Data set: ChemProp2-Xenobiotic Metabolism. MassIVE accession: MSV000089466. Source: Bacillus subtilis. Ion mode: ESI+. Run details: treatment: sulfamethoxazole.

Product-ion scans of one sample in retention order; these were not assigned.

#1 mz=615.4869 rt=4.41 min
74.0967=67 75.8950=63
127.1478=54 219.8165=172
219.8394=105 288.2530=55
288.2893=1000 292.1252=53
357.0996=57 561.9248=57

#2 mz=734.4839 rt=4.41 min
74.0971=1000 75.1004=31
147.1857=124 183.1624=492
184.1660=26 185.1593=459
294.2257=32

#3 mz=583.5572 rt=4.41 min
57.0705=82 85.1021=45
114.0724=95 270.2774=123
296.2758=1000 583.5533=108

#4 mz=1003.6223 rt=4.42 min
74.0971=606 147.1857=136
183.1624=1000 185.1594=271
292.2282=69 294.2253=38
303.3267=20 401.2943=274
402.2957=31 403.2919=304
405.2883=52

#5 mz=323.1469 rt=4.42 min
52.0372=35 61.0823=44
80.9484=115 83.8824=39
123.0731=39 147.0815=38
214.2542=43 219.8884=62
219.9106=126 300.0631=50
312.6926=42 323.1464=1000

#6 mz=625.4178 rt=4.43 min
74.0971=1000 75.1001=42
147.1859=100 183.1624=257
185.1594=386

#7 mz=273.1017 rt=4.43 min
146.0596=54 152.0222=33
156.0445=472 218.0960=88
245.1084=217 273.1022=1000

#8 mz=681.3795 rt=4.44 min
71.9395=22 74.0971=655
96.0789=90 132.0552=1000
134.0524=451 143.0235=23
147.1859=35 183.1627=216
185.1588=112 192.0848=21
205.1445=162 207.1419=73
241.1217=104 243.1187=123
303.3161=47 303.3507=26
352.1834=98 354.1826=34

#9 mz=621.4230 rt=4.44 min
74.0971=1000 147.1857=99
183.1624=542 185.1594=130

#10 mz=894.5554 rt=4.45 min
74.0971=758 147.1858=157
183.1625=1000 184.1670=29
185.1595=318 292.2288=81
294.2249=53 303.3264=25
401.2942=151 403.2913=232
405.2883=55

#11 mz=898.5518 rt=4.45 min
74.0971=1000 132.0550=44
147.1856=199 183.1626=837
184.1656=57 185.1594=752
186.1627=58 244.2637=125
294.2257=76 296.2214=33
347.1411=27 401.2894=35
403.2910=206 405.2882=231
407.2890=31 487.8138=26
561.3935=26 629.4611=32

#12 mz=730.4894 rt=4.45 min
74.0971=1000 147.1857=127
183.1624=815 185.1593=161
292.2281=38 401.2935=22
403.2910=22

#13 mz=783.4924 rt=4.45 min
74.0971=817 147.1857=132
183.1624=1000 185.1596=145
292.2289=77 294.2246=30
303.3465=34 401.2965=98
403.2906=62 598.7537=25

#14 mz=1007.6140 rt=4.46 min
74.0971=816 103.9456=59
147.1862=239 175.8371=52
183.1625=1000 184.1663=92
185.1594=807 217.9370=383
258.8139=54 303.3392=87
323.6647=53 401.2930=90
403.2901=386 405.2862=199
510.2883=69 859.0034=84

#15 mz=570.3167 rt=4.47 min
74.0970=655 96.0787=118
120.9121=21 132.0552=1000
134.0523=226 147.1855=35
183.1633=106 185.1576=31
205.1448=109 241.1207=59
243.1183=35 303.3222=61
336.1540=25 410.3521=25
452.2238=24

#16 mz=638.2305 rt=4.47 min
74.0970=1000 90.0608=62
183.1623=119 205.9182=62
246.9078=64 283.1302=66
336.1556=119 462.3197=64
575.4658=67

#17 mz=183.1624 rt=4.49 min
56.9430=43 57.0706=79
72.9378=145 74.0971=1000
90.9482=66 105.0339=686
113.9640=329 131.9744=169
141.9587=55 148.9773=25
154.9899=22 155.9749=44
159.9693=100 177.9566=27

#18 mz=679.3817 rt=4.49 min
74.0971=735 75.1006=21
96.0788=99 132.0552=1000
134.0525=160 147.1858=43
183.1623=229 185.1598=69
205.1447=152 207.1424=23
222.1886=30 222.2115=33
241.1212=133 243.1171=71
350.1863=87 352.1851=93

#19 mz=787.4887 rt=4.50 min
72.0401=33 74.0971=1000
132.0547=70 147.1858=190
183.1624=649 184.1663=72
185.1594=463 234.8457=33
292.2256=35 294.2254=72
365.0547=36 403.2900=110
405.2854=88

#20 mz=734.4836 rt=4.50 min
74.0971=1000 75.1004=31
147.1857=123 183.1624=486
184.1655=26 185.1593=493
294.2250=36 403.2924=22

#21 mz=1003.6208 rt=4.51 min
70.0995=22 74.0971=692
147.1854=139 183.1624=1000
185.1594=263 292.2281=65
294.2244=32 303.3367=20
401.2938=242 403.2914=337
405.2874=56

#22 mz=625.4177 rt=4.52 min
74.0971=1000 75.1003=33
147.1857=95 183.1625=240
184.1661=22 185.1594=372

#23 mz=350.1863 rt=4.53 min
74.0971=1000 88.0760=53
96.0787=159 132.0552=611
175.0535=51 220.9931=52
270.2791=367

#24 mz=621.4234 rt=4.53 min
74.0971=1000 147.1857=90
183.1624=514 185.1594=121

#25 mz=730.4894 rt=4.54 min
74.0971=1000 147.1857=123
183.1624=851 185.1593=165
292.2283=40 401.2931=21
403.2914=22

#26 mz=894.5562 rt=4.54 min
74.0971=873 147.1856=170
183.1624=1000 184.1661=26
185.1594=341 292.2280=64
294.2261=58 303.3293=24
401.2936=153 403.2909=207
405.2889=46

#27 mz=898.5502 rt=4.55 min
74.0971=1000 75.1003=41
132.0550=35 147.1856=210
183.1624=782 184.1658=52
185.1592=795 294.2252=73
296.2223=32 303.3289=79
403.2907=172 404.2928=35
405.2313=43 405.2858=205
466.7410=29 482.7373=27

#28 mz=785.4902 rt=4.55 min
74.0970=1000 147.1857=152
183.1624=906 184.1651=30
185.1593=350 229.8946=20
292.2268=63 294.2262=51
303.3392=65 401.2941=53
403.2919=128 405.2863=30

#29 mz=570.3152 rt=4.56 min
57.0341=29 62.0663=21
74.0971=703 80.0014=22
96.0790=102 132.0552=1000
134.0520=234 147.1856=35
183.1626=136 205.1445=88
241.1203=53 303.3076=28
303.3408=49 540.6519=23

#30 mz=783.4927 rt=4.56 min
74.0970=931 147.1857=131
183.1624=1000 185.1596=161
292.2277=81 294.2240=31
401.2937=82 403.2894=53

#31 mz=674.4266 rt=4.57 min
59.0499=84 74.0971=1000
147.1857=144 183.1624=741
184.1677=24 185.1594=165
292.2278=34

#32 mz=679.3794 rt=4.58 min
74.0971=646 96.0787=96
132.0552=1000 134.0525=198
147.1856=46 183.1628=216
185.1594=64 205.1439=156
207.1408=27 220.9483=31
241.1207=146 243.1186=67
350.1880=72 352.1838=54

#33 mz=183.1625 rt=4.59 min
56.9430=36 57.0706=116
71.0498=32 71.0861=26
72.9378=118 74.0971=1000
81.0705=26 90.9484=54
95.0860=20 105.0339=307
113.9640=260 131.9745=151
141.9585=38 148.9775=25
154.9903=22 155.9751=32
159.9693=80

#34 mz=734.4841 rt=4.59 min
74.0971=1000 75.1003=25
147.1857=134 183.1625=526
184.1660=31 185.1593=477
294.2244=37 403.2929=20

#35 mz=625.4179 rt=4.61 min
74.0971=1000 75.1005=36
147.1856=104 183.1624=277
185.1593=398

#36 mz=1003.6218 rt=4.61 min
74.0971=672 147.1857=181
183.1625=1000 185.1596=271
292.2280=64 294.2258=37
401.2941=252 403.2909=331
405.2871=47

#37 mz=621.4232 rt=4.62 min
74.0971=1000 147.1856=94
183.1624=530 185.1593=132

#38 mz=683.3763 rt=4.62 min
63.9452=51 74.0970=748
96.0787=170 132.0552=865
134.0522=1000 183.1620=148
185.1606=89 204.8954=54
205.1441=150 207.1409=158
243.1178=179 303.3433=127
352.1829=75 354.1768=82
422.3337=55 433.0274=64

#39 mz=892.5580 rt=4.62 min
74.0971=705 147.1857=150
183.1624=1000 185.1594=143
292.2279=84 294.2253=22
401.2939=234 403.2908=138

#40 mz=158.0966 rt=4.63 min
55.9349=20 72.0815=53
78.9977=82 97.0081=282
102.0915=18 106.9924=207
113.0602=60 120.0236=19
125.0028=820 130.0652=20
148.0186=39 158.0965=1000

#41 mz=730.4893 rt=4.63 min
74.0971=1000 147.1857=131
183.1624=849 185.1594=177
292.2284=37 403.2911=21

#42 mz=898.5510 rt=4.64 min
63.0719=28 74.0971=1000
75.1002=38 97.1144=31
147.1857=230 183.1624=834
184.1662=59 185.1593=802
217.9232=123 217.9492=72
292.2266=42 294.2244=96
303.3161=53 401.2941=39
403.2928=283 405.2886=257
407.2845=45 476.8795=32

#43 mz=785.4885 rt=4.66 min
74.0971=1000 89.9708=20
135.9259=21 147.1858=167
183.1624=921 184.1660=34
185.1594=405 227.9871=20
292.2282=62 294.2243=56
301.2065=24 303.3157=60
303.3537=43 401.2928=69
403.2904=120 405.2865=38

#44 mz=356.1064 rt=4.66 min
194.0966=53 195.1044=264
229.0604=49 282.1025=235
310.0974=1000 328.1081=256
356.1029=286

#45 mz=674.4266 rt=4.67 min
74.0971=1000 147.1859=143
183.1624=846 185.1596=154
292.2264=26

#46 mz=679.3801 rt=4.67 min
74.0971=626 96.0789=88
132.0552=1000 134.0525=197
147.1858=37 183.1625=215
185.1593=62 205.1444=138
207.1424=41 217.7684=70
217.7939=27 241.1212=133
243.1182=55 350.1867=58
352.1854=89

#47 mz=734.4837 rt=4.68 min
59.0499=28 74.0971=1000
75.1004=26 147.1857=132
183.1624=549 184.1661=35
185.1593=500 294.2244=35

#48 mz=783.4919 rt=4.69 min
74.0970=973 147.1857=151
183.1623=1000 185.1593=173
195.8492=21 240.1769=23
292.2275=85 294.2257=32
303.3098=22 303.3424=42
401.2951=117 403.2916=100

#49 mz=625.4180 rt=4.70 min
74.0971=1000 75.1004=34
147.1856=107 183.1624=244
184.1657=21 185.1594=375
303.3309=29

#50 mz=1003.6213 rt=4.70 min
74.0971=633 147.1855=165
183.1624=1000 185.1593=268
220.8939=49 292.2282=68
293.9711=21 294.2253=46
401.2948=261 403.2914=307
405.2870=56 442.9452=21

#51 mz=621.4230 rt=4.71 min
74.0970=1000 147.1857=97
183.1623=517 185.1593=126

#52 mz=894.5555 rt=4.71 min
74.0971=883 147.1857=168
183.1624=1000 184.1659=25
185.1593=323 292.2289=64
294.2255=50 401.2944=156
403.2914=210 405.2888=47

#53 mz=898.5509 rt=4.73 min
68.9486=30 74.0971=1000
75.1003=45 132.0553=39
147.1855=171 183.1625=794
184.1667=36 185.1594=800
217.2250=54 217.2503=197
217.7899=33 217.8125=29
245.7258=27 292.2276=30
294.2258=68 296.2181=31
303.3318=63 403.2923=193
405.2872=202

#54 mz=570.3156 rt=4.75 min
74.0971=738 96.0790=119
132.0552=1000 134.0522=234
147.1866=39 183.1621=96
185.1598=31 205.1443=79
207.1417=30 218.2102=120
241.1207=48 243.1174=31
303.3361=32

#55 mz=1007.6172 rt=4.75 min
74.0971=803 147.1853=187
183.1623=1000 184.1654=96
185.1594=809 254.8567=79
294.2261=61 303.3045=62
303.3390=136 357.3620=52
357.4148=60 401.2936=107
403.2912=381 405.2892=361
610.1129=67 863.4543=57

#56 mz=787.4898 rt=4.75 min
67.0554=26 74.0971=1000
147.1861=124 166.9595=30
183.1624=622 185.1593=465
294.2266=36 296.2185=29
403.2910=83 405.2884=40
410.0397=34

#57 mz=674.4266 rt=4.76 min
59.0496=21 74.0971=1000
80.9481=22 147.1853=134
183.1624=919 185.1592=170
292.2282=35 401.2942=21

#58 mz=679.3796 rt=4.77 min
74.0971=630 96.0788=105
132.0552=1000 134.0523=207
147.1860=66 183.1627=220
185.1589=52 205.1447=136
207.1416=20 217.8861=76
241.1201=116 243.1177=60
303.3192=26 350.1854=73
352.1836=63

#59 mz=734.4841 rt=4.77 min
74.0971=1000 75.1004=25
147.1858=131 183.1624=521
184.1660=34 185.1594=494
294.2255=36 403.2896=20

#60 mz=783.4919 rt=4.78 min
57.0705=23 74.0971=893
121.0639=23 147.1855=166
183.1623=1000 185.1595=151
292.2279=76 303.3218=45
351.3474=22 401.2921=99
403.2896=59

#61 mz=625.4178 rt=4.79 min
74.0971=1000 75.1004=24
147.1856=96 183.1625=256
185.1594=333

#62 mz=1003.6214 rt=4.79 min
74.0971=596 147.1859=170
183.1624=1000 184.1652=27
185.1595=293 292.2281=56
294.2268=44 401.2939=296
403.2915=295 405.2870=50

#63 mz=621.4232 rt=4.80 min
74.0971=1000 147.1857=90
183.1624=515 185.1594=121
